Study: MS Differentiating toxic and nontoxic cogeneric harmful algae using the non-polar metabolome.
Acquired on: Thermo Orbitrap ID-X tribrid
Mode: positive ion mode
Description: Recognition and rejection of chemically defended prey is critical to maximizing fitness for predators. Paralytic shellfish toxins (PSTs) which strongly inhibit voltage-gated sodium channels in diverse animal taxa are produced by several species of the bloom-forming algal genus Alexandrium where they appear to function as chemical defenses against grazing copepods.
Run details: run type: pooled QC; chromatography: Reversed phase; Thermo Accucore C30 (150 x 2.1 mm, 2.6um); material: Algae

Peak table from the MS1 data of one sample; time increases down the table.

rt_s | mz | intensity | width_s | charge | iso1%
589 | 936.896 | 2.7e6 | 4 | 1 | 61
595 | 1119.020 | 2.2e6 | 3 | 1 | 83
597 | 990.942 | 6.7e5 | 4 | 1 | 76
597 | 448.327 | 6.1e5 | 142 | - | -
600 | 493.408 | 1.6e6 | 144 | - | -
603 | 922.786 | 8.4e5 | 2 | 1 | 69
603 | 876.802 | 7.7e5 | 2 | 1 | 49
603 | 850.786 | 6.5e5 | 2 | 1 | 52
603 | 822.755 | 6.2e5 | 2 | 1 | 55
603 | 848.770 | 5.9e5 | 2 | 1 | 65
611 | 1301.166 | 7.3e5 | 4 | 1 | 101
693 | 413.266 | 3.5e6 | 106 | 1 | 27
693 | 393.297 | 5.6e5 | 95 | - | -
702 | 301.141 | 1.4e6 | 108 | - | -
703 | 922.786 | 4.1e6 | 3 | 1 | 69
703 | 894.755 | 2.7e6 | 3 | 1 | 66
703 | 850.786 | 2.4e6 | 3 | - | -
703 | 868.739 | 2.2e6 | 4 | 1 | 64
703 | 849.774 | 2.0e6 | 4 | - | -
703 | 823.758 | 1.8e6 | 4 | - | -
703 | 794.724 | 1.3e6 | 3 | 1 | 51
703 | 969.774 | 1.2e6 | 4 | - | -
703 | 872.771 | 9.2e5 | 3 | 1 | 56
703 | 948.802 | 8.6e5 | 5 | - | -
703 | 844.739 | 7.5e5 | 4 | - | -
703 | 840.708 | 7.0e5 | 5 | 1 | 57
703 | 919.758 | 6.9e5 | 5 | 1 | 55
703 | 818.724 | 6.5e5 | 4 | 1 | 76
703 | 890.724 | 6.3e5 | 3 | - | -
703 | 874.786 | 5.9e5 | 3 | - | -
703 | 906.849 | 5.9e5 | 4 | 1 | 51
703 | 892.833 | 5.7e5 | 4 | 1 | 68
703 | 994.786 | 5.7e5 | 4 | 1 | 71
703 | 847.758 | 5.6e5 | 3 | - | -
703 | 918.849 | 5.5e5 | 4 | 1 | 58
705 | 800.604 | 4.4e6 | 2 | 1 | 55
705 | 876.802 | 3.4e6 | 3 | 1 | 60
705 | 814.619 | 3.4e6 | 2 | 1 | 51
705 | 822.755 | 3.3e6 | 4 | - | -
705 | 848.770 | 3.1e6 | 3 | - | -
